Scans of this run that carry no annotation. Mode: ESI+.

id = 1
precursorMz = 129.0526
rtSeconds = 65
MZ, relative abundance
106.498, 67
116.005, 21
129.050, 100
$$$$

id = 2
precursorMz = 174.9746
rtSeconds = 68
MZ, relative abundance
118.070, 100
132.045, 78
153.992, 60
156.960, 65
158.003, 23
159.095, 37
$$$$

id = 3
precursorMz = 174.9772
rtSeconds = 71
MZ, relative abundance
125.001, 84
130.040, 71
138.975, 77
157.045, 100
159.080, 95
$$$$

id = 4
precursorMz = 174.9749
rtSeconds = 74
MZ, relative abundance
132.037, 8
138.970, 2
149.014, 8
156.959, 19
156.985, 16
157.963, 9
157.999, 3
158.046, 6
159.077, 9
166.075, 1
174.974, 100
$$$$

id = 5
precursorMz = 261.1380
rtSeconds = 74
MZ, relative abundance
132.103, 17
163.147, 14
181.043, 12
191.143, 13
198.109, 11
219.036, 8
243.048, 9
244.121, 17
259.169, 10
261.137, 100
$$$$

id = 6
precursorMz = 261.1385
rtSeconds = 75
MZ, relative abundance
127.073, 5
132.103, 66
140.111, 27
148.060, 24
159.087, 20
174.925, 10
198.111, 12
219.136, 6
219.900, 13
235.086, 36
242.943, 38
243.941, 11
244.094, 27
244.116, 100
$$$$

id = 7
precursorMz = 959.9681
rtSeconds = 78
MZ, relative abundance
474.982, 8
508.435, 11
545.964, 10
552.888, 9
572.878, 5
673.628, 14
710.727, 9
736.897, 15
740.054, 10
740.614, 20
789.979, 9
799.796, 13
861.150, 6
879.763, 7
902.006, 5
903.003, 6
957.995, 12
959.959, 100
$$$$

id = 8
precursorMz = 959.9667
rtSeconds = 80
MZ, relative abundance
183.081, 10
515.884, 2
518.786, 10
521.196, 5
599.944, 6
638.875, 14
735.728, 11
808.839, 11
812.967, 3
849.911, 4
941.566, 2
950.504, 10
953.100, 5
957.992, 16
959.963, 100
$$$$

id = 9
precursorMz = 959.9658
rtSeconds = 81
MZ, relative abundance
308.124, 8
442.478, 7
453.943, 6
609.815, 13
625.754, 2
630.078, 4
630.619, 8
658.959, 8
690.824, 2
729.256, 10
730.894, 4
746.181, 10
799.723, 6
811.733, 9
957.972, 10
958.018, 6
959.963, 100
$$$$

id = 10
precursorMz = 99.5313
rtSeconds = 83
MZ, relative abundance
79.021, 56
88.022, 100
$$$$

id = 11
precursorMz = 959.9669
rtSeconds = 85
MZ, relative abundance
249.159, 18
399.114, 13
456.663, 4
510.905, 21
564.847, 13
678.991, 11
691.941, 14
721.134, 11
766.017, 14
773.258, 8
782.767, 14
789.997, 8
811.297, 14
820.686, 8
844.004, 6
957.995, 16
959.969, 100
$$$$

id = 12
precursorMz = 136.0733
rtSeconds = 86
MZ, relative abundance
136.074, 100
136.328, 3
$$$$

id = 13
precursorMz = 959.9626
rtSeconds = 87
MZ, relative abundance
433.950, 16
437.524, 23
510.182, 18
519.743, 25
535.824, 13
589.923, 8
734.825, 12
738.563, 11
747.664, 9
766.680, 21
826.957, 12
828.873, 16
877.783, 7
922.013, 5
959.968, 100
$$$$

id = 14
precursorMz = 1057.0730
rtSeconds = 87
MZ, relative abundance
132.992, 3
136.074, 19
183.095, 3
295.116, 3
545.958, 5
597.555, 4
624.711, 4
848.596, 2
894.746, 4
896.629, 4
922.005, 3
924.042, 3
926.222, 3
943.987, 100
944.996, 16
946.034, 2
950.704, 3
$$$$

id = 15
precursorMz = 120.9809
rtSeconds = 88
MZ, relative abundance
84.959, 100
97.026, 23
102.013, 18
102.970, 48
120.977, 17
$$$$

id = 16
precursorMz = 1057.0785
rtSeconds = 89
MZ, relative abundance
136.075, 16
382.342, 3
591.185, 6
677.988, 3
678.956, 5
725.211, 5
758.637, 4
782.985, 4
811.835, 5
859.250, 4
895.711, 3
922.000, 3
922.177, 4
943.991, 100
944.987, 16
945.974, 4
946.040, 4
970.250, 4
$$$$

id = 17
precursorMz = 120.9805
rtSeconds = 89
MZ, relative abundance
84.958, 100
102.971, 34
110.016, 13
118.961, 9
120.980, 43
$$$$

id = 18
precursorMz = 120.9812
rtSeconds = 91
MZ, relative abundance
84.866, 12
84.958, 100
85.042, 6
85.962, 5
87.108, 5
97.031, 21
102.969, 81
108.961, 14
120.977, 24
$$$$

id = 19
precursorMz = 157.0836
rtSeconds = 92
MZ, relative abundance
111.968, 12
115.963, 12
124.019, 10
124.974, 13
138.990, 23
139.075, 11
142.984, 33
157.086, 100
$$$$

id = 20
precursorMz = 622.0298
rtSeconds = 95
MZ, relative abundance
248.916, 4
250.905, 6
289.947, 4
331.948, 5
351.952, 7
384.977, 6
391.163, 4
393.963, 5
429.863, 6
464.872, 4
477.986, 4
486.902, 5
486.967, 4
490.784, 5
490.858, 6
535.035, 12
561.847, 9
622.026, 100
$$$$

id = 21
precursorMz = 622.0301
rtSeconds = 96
MZ, relative abundance
232.916, 4
243.953, 6
254.950, 4
255.910, 4
261.959, 4
331.948, 4
356.817, 5
373.967, 5
402.027, 5
410.862, 4
415.968, 4
417.715, 4
455.985, 12
465.878, 4
475.987, 4
478.997, 4
516.770, 4
622.028, 100
$$$$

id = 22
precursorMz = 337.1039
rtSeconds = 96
MZ, relative abundance
206.102, 11
244.888, 13
261.937, 13
291.233, 7
320.965, 3
321.896, 7
326.920, 8
337.101, 100
$$$$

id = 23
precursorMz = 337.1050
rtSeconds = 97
MZ, relative abundance
183.093, 12
193.086, 18
241.063, 9
276.161, 8
276.909, 8
302.971, 6
307.204, 8
308.911, 18
318.901, 10
319.287, 11
330.394, 12
335.180, 19
335.262, 10
337.105, 100
$$$$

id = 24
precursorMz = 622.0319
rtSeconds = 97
MZ, relative abundance
189.966, 5
233.000, 8
241.941, 6
246.919, 4
251.952, 4
262.997, 5
267.939, 4
269.936, 5
288.933, 5
289.941, 5
394.973, 5
435.976, 5
462.333, 5
477.995, 10
523.818, 7
540.000, 7
603.044, 4
622.030, 100
$$$$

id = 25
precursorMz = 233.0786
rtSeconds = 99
MZ, relative abundance
188.920, 5
195.909, 6
199.090, 9
204.908, 8
213.927, 12
233.077, 100
$$$$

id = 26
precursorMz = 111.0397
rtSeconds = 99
MZ, relative abundance
79.018, 39
87.003, 22
90.525, 100
99.528, 4
108.545, 33
$$$$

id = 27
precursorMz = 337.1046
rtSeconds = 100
MZ, relative abundance
129.103, 11
223.126, 8
260.156, 8
274.113, 4
291.076, 8
293.072, 5
299.905, 14
308.917, 17
318.888, 12
319.192, 11
337.103, 100
$$$$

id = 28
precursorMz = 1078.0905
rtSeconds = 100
MZ, relative abundance
155.082, 5
157.051, 13
157.083, 100
158.087, 8
161.112, 6
430.380, 6
459.890, 8
652.597, 5
821.739, 7
829.737, 5
849.655, 7
865.052, 5
901.700, 4
907.121, 6
907.933, 4
925.835, 7
944.017, 12
954.047, 10
$$$$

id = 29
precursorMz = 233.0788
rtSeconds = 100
MZ, relative abundance
147.116, 16
153.088, 9
155.110, 16
159.073, 20
181.002, 22
184.962, 17
233.079, 100
$$$$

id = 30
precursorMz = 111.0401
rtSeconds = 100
MZ, relative abundance
88.023, 100
91.026, 72
91.948, 71
96.011, 84
$$$$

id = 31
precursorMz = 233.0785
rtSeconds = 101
MZ, relative abundance
127.077, 13
136.006, 4
178.931, 7
186.106, 5
197.924, 5
200.016, 5
209.035, 5
215.101, 7
233.078, 100
$$$$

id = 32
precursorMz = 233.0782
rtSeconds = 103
MZ, relative abundance
145.017, 15
213.928, 12
216.957, 13
217.947, 5
233.077, 100
$$$$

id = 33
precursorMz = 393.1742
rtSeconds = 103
MZ, relative abundance
193.062, 11
219.023, 8
230.933, 9
272.020, 8
276.860, 11
288.863, 7
301.124, 6
303.098, 7
309.180, 7
345.075, 8
354.864, 10
357.799, 5
363.267, 5
371.878, 7
373.078, 6
386.151, 7
388.786, 10
393.172, 100
$$$$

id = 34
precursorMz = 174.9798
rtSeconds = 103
MZ, relative abundance
130.037, 47
152.021, 100
156.960, 41
157.961, 75
$$$$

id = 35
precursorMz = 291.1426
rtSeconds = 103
MZ, relative abundance
115.081, 11
177.028, 10
182.082, 8
214.879, 8
221.075, 12
249.051, 14
251.090, 13
272.140, 13
289.138, 17
291.146, 100
$$$$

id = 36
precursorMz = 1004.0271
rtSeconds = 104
MZ, relative abundance
389.930, 14
418.875, 10
430.888, 8
509.278, 14
725.126, 11
759.841, 2
824.699, 10
860.928, 7
922.210, 14
943.904, 15
944.000, 100
944.139, 5
944.282, 3
944.978, 26
945.054, 9
945.086, 7
946.966, 7
950.848, 3
$$$$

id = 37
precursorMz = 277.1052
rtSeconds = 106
MZ, relative abundance
123.081, 7
177.166, 12
223.036, 11
230.936, 9
234.951, 10
237.042, 7
249.080, 7
252.968, 9
253.966, 10
259.044, 7
266.950, 13
267.948, 6
277.107, 100
$$$$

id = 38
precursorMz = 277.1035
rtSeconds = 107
MZ, relative abundance
95.080, 15
97.105, 20
183.032, 17
193.099, 17
198.053, 13
198.958, 17
217.025, 11
234.949, 12
244.021, 12
257.971, 9
275.119, 29
277.105, 100
$$$$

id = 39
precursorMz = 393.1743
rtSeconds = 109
MZ, relative abundance
175.035, 5
184.945, 8
202.072, 7
256.182, 8
261.127, 8
277.101, 12
305.012, 9
336.892, 7
346.877, 8
352.892, 9
353.033, 9
354.898, 6
370.198, 8
375.195, 10
391.111, 7
391.148, 5
391.316, 5
393.176, 100
$$$$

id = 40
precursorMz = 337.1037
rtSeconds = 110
MZ, relative abundance
169.076, 9
258.164, 9
276.895, 14
277.931, 7
301.124, 9
301.938, 9
302.093, 10
330.948, 10
335.168, 41
337.106, 100
$$$$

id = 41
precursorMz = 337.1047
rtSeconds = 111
MZ, relative abundance
127.033, 8
137.094, 8
173.118, 10
241.943, 4
249.098, 12
255.872, 9
279.006, 13
279.150, 8
292.990, 12
319.085, 3
333.851, 8
334.349, 3
335.171, 87
337.103, 100
$$$$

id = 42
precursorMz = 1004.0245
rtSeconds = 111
MZ, relative abundance
466.361, 4
528.746, 3
531.690, 3
550.917, 5
565.979, 6
635.020, 6
650.887, 8
654.695, 9
721.447, 12
772.758, 8
790.003, 4
808.677, 6
814.653, 6
915.212, 7
943.196, 5
943.996, 100
944.091, 6
945.008, 24
$$$$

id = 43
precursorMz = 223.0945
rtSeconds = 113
MZ, relative abundance
97.070, 11
132.099, 9
172.118, 8
180.988, 8
189.134, 10
199.998, 8
223.095, 100
$$$$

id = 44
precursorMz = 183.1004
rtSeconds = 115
MZ, relative abundance
95.050, 29
97.967, 6
106.946, 26
121.064, 10
123.046, 19
124.037, 19
125.057, 3
132.946, 19
142.959, 22
143.995, 16
148.975, 14
159.967, 49
162.002, 20
167.009, 25
177.970, 6
180.175, 6
183.099, 100
$$$$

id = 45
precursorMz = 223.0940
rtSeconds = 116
MZ, relative abundance
135.002, 18
183.033, 17
186.002, 15
194.029, 4
206.988, 21
223.096, 100
$$$$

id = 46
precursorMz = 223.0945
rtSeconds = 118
MZ, relative abundance
125.095, 11
133.079, 11
155.967, 2
159.968, 9
192.078, 7
195.117, 9
203.937, 12
205.082, 7
207.139, 14
223.096, 100
$$$$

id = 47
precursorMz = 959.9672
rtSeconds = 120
MZ, relative abundance
327.016, 8
466.071, 12
513.095, 10
536.055, 14
551.054, 7
554.753, 8
651.009, 8
653.119, 10
667.074, 9
681.898, 6
698.721, 6
734.888, 11
759.866, 10
825.993, 9
848.631, 8
937.771, 6
942.007, 7
959.966, 100
$$$$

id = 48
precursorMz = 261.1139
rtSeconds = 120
MZ, relative abundance
89.060, 57
97.052, 54
121.085, 84
121.100, 87
129.102, 56
152.038, 72
170.054, 95
188.070, 100
204.983, 42
216.108, 58
235.080, 42
251.072, 44
259.120, 48
$$$$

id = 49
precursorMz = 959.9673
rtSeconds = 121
MZ, relative abundance
199.040, 18
266.884, 16
342.848, 13
349.106, 15
366.055, 17
378.106, 20
507.901, 17
516.514, 17
520.596, 17
531.170, 16
545.895, 18
584.528, 12
642.947, 12
700.579, 16
898.805, 13
945.176, 15
958.013, 12
959.962, 100
$$$$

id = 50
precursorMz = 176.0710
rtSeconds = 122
MZ, relative abundance
140.962, 12
141.097, 40
154.057, 45
156.974, 39
158.081, 36
158.963, 25
176.069, 100
$$$$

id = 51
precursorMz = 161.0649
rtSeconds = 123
MZ, relative abundance
102.969, 7
117.040, 4
126.047, 10
131.975, 8
134.030, 9
139.051, 42
139.126, 2
143.997, 6
145.021, 6
148.056, 11
161.065, 100
$$$$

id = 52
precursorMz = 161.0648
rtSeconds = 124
MZ, relative abundance
84.959, 16
104.028, 9
125.982, 6
126.044, 5
127.025, 3
136.053, 4
139.051, 27
144.001, 6
145.015, 3
148.056, 8
148.077, 3
149.068, 5
161.064, 100
$$$$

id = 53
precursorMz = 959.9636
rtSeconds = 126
MZ, relative abundance
229.926, 66
455.150, 65
464.825, 63
483.706, 45
577.577, 47
580.010, 50
616.778, 71
640.337, 51
681.450, 50
695.999, 55
703.351, 50
765.419, 92
770.886, 51
772.397, 53
837.311, 100
949.992, 50
954.678, 54
958.001, 41
$$$$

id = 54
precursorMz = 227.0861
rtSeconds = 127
MZ, relative abundance
103.024, 16
126.040, 18
144.046, 16
167.063, 10
171.063, 11
207.052, 7
209.942, 9
210.947, 8
217.200, 9
227.086, 100
$$$$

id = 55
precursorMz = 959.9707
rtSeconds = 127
MZ, relative abundance
123.039, 86
170.060, 69
270.068, 62
342.080, 66
344.944, 82
411.945, 49
443.524, 83
497.432, 73
565.978, 81
613.179, 76
644.003, 59
693.890, 83
713.948, 74
720.509, 63
763.365, 40
949.995, 71
957.813, 100
958.005, 48
$$$$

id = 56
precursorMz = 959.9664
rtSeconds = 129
MZ, relative abundance
279.074, 17
369.113, 13
452.116, 9
507.934, 10
524.754, 7
598.787, 9
631.987, 14
633.370, 17
634.354, 8
637.752, 11
754.281, 10
833.671, 11
835.909, 18
871.999, 10
881.994, 22
940.975, 20
943.913, 11
959.960, 100
$$$$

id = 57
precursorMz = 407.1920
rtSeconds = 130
MZ, relative abundance
101.061, 11
137.064, 9
215.136, 9
233.080, 16
235.862, 10
258.913, 7
280.959, 9
299.044, 9
314.858, 6
326.943, 8
345.063, 8
347.165, 16
348.160, 10
359.861, 12
368.889, 8
369.123, 8
373.102, 7
407.190, 100
$$$$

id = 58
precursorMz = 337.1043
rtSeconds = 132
MZ, relative abundance
137.061, 9
139.051, 11
155.031, 11
185.081, 10
187.038, 12
202.101, 7
221.080, 9
239.233, 7
255.064, 10
261.099, 8
277.097, 10
292.896, 6
296.195, 6
317.031, 5
318.854, 7
325.024, 9
335.172, 8
337.102, 100
$$$$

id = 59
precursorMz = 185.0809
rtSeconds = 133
MZ, relative abundance
84.959, 31
124.971, 33
125.059, 31
153.048, 26
154.056, 20
162.008, 56
183.094, 21
185.084, 100
$$$$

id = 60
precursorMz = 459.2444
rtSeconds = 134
MZ, relative abundance
107.071, 7
141.054, 7
153.053, 8
154.052, 6
171.066, 11
185.082, 7
195.123, 13
197.074, 8
215.093, 50
216.091, 7
217.113, 6
229.106, 16
259.117, 100
260.125, 18
273.133, 7
303.146, 36
427.215, 59
428.225, 13
$$$$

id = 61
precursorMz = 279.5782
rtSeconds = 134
MZ, relative abundance
115.037, 19
153.053, 60
169.049, 22
179.029, 25
184.003, 19
185.079, 44
203.067, 22
204.055, 17
216.041, 23
232.077, 26
249.104, 21
251.077, 18
252.050, 20
259.065, 90
261.030, 25
263.090, 20
268.072, 100
277.081, 70
$$$$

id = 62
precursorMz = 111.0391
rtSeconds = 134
MZ, relative abundance
87.005, 50
97.028, 100
99.016, 10
100.029, 18
$$$$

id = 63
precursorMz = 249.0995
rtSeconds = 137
MZ, relative abundance
113.057, 11
147.050, 8
152.037, 8
165.053, 7
174.052, 8
189.041, 11
194.919, 10
207.050, 19
212.936, 11
221.029, 8
224.083, 7
229.068, 8
232.061, 7
233.086, 15
233.129, 8
234.095, 11
238.080, 11
249.099, 100
$$$$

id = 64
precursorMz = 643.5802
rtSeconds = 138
MZ, relative abundance
183.079, 100
184.081, 7
314.078, 9
359.397, 10
411.084, 5
421.293, 8
474.765, 8
488.812, 5
492.141, 6
495.068, 7
539.470, 5
553.114, 6
579.042, 6
594.457, 7
598.746, 7
622.139, 5
622.390, 10
623.819, 6
$$$$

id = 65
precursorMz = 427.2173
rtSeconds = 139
MZ, relative abundance
129.057, 25
153.053, 34
154.054, 30
215.090, 100
216.102, 26
259.114, 46
261.121, 26
303.152, 23
315.971, 32
338.102, 23
347.175, 42
365.809, 24
368.242, 24
381.131, 26
394.831, 29
412.100, 26
425.136, 36
425.233, 31
$$$$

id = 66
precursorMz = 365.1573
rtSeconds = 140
MZ, relative abundance
211.952, 8
225.067, 4
251.081, 3
258.164, 5
278.110, 4
287.040, 3
295.170, 4
299.056, 3
305.158, 13
335.176, 2
347.313, 3
352.889, 4
355.125, 1
357.223, 6
363.164, 42
363.219, 5
365.159, 100
$$$$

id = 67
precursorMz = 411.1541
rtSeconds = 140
MZ, relative abundance
133.059, 7
185.108, 8
189.044, 13
207.057, 8
233.069, 22
277.093, 14
296.076, 10
313.989, 7
316.019, 9
318.952, 8
321.127, 10
324.091, 7
352.851, 8
359.248, 11
365.151, 100
366.155, 23
382.094, 7
409.183, 56
$$$$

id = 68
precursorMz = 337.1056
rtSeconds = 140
MZ, relative abundance
86.092, 2
219.044, 14
233.081, 12
253.102, 7
263.931, 11
272.890, 10
312.959, 9
318.891, 6
333.084, 10
335.106, 7
337.103, 100
$$$$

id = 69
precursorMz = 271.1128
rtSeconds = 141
MZ, relative abundance
144.042, 4
145.015, 6
147.038, 3
154.057, 3
169.072, 3
179.064, 6
180.057, 3
185.083, 3
196.062, 3
207.054, 11
213.077, 3
217.097, 3
234.951, 5
239.915, 3
249.109, 4
251.076, 3
255.097, 7
271.112, 100
$$$$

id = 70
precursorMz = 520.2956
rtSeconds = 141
MZ, relative abundance
133.084, 11
171.067, 8
195.123, 16
197.082, 9
215.094, 12
229.108, 10
239.149, 13
259.119, 23
273.134, 15
303.145, 31
347.172, 16
409.203, 7
451.503, 9
471.247, 100
472.247, 28
503.277, 10
507.501, 10
520.294, 22
$$$$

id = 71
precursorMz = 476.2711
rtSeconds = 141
MZ, relative abundance
151.041, 31
153.056, 34
173.085, 29
195.120, 32
215.091, 49
239.151, 28
249.094, 39
250.100, 34
259.121, 54
289.099, 30
303.141, 36
303.153, 39
319.114, 30
321.982, 31
391.384, 27
427.224, 100
428.214, 46
441.996, 27
$$$$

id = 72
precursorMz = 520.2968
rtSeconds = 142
MZ, relative abundance
133.085, 11
153.055, 23
171.064, 14
175.097, 7
177.112, 16
185.079, 8
195.124, 19
215.091, 12
259.118, 53
260.119, 8
271.112, 37
273.133, 16
303.145, 49
304.151, 8
347.174, 56
471.244, 100
472.245, 27
507.499, 16
$$$$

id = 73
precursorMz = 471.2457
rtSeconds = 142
MZ, relative abundance
99.043, 18
133.085, 17
153.053, 53
171.063, 27
179.076, 21
215.090, 78
227.141, 18
239.114, 17
259.123, 53
297.194, 17
298.084, 25
303.147, 100
304.147, 23
320.143, 19
347.159, 44
366.145, 20
409.120, 17
471.241, 36
$$$$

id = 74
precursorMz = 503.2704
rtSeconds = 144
MZ, relative abundance
133.087, 12
141.055, 8
153.056, 23
171.065, 7
175.097, 6
185.086, 5
195.123, 11
197.081, 9
215.090, 15
229.107, 5
241.108, 5
259.119, 48
260.119, 11
303.143, 100
304.147, 13
347.169, 38
348.173, 14
471.244, 18
$$$$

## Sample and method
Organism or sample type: Homo sapiens
Acquired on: maXis
Study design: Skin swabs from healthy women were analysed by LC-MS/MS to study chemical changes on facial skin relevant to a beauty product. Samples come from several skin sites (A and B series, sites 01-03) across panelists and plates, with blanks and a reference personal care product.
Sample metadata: clinical group: healthy; material: facial skin swab; extract: ethanol-water 1:1; method: C18 reverse phase, ESI positive, maXis
Dataset: Shiseido skin samples
Tags: skin, beauty products
